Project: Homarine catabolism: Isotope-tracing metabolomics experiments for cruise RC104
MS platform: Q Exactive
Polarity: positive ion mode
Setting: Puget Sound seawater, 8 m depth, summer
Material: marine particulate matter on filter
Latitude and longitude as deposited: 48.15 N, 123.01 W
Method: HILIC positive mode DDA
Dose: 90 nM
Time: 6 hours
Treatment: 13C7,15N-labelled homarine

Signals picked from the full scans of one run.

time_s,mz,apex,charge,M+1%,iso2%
1399,238.9881,8.4e3,-,-,-
1399,218.9841,7.5e3,-,-,-
1399,142.1227,7.3e3,-,-,-
1399,378.9549,6.8e3,-,-,-
1400,318.1120,3.0e4,-,-,-
1400,125.0446,2.6e4,-,-,-
1400,156.9827,2.4e4,-,-,-
1400,198.0096,2.0e4,-,-,-
1400,121.0190,1.7e4,-,-,-
1400,321.9008,1.4e4,-,-,-
1400,159.0157,9.5e3,-,-,-
1400,160.0125,8.2e3,-,-,-
1400,198.0117,6.6e3,-,-,-
1401,269.0104,1.8e4,-,-,-
1401,213.9246,1.1e4,-,-,-
1401,159.1128,7.6e3,-,-,-
1401,259.9389,7.3e3,-,-,-
1401,183.0783,7.2e3,-,-,-
1403,219.9708,4.3e4,-,-,-
1403,190.9564,1.7e4,-,-,-
1403,165.0641,1.6e4,-,-,-
1403,314.0009,1.2e4,-,-,-
1403,255.9623,1.2e4,-,-,-
1403,223.0501,1.1e4,-,-,-
1403,122.9698,1.1e4,-,-,-
1403,181.1627,9.1e3,-,-,-
1403,174.9932,8.2e3,-,-,-
1404,167.0495,1.9e4,-,-,-
1404,163.0753,8.7e3,-,-,-
1404,237.9811,7.7e3,-,-,-
1406,74.9760,8.9e3,-,-,-
1406,175.9900,8.6e3,-,-,-
1406,138.0342,6.6e3,-,-,-
1407,125.0198,1.9e4,-,-,-
1407,163.0294,1.6e4,-,-,-
1407,223.9867,1.6e4,-,-,-
1407,179.9968,1.4e4,-,-,-
1407,98.9888,8.5e3,-,-,-
1407,150.9765,7.0e3,-,-,-
1408,144.1383,3.8e4,-,-,-
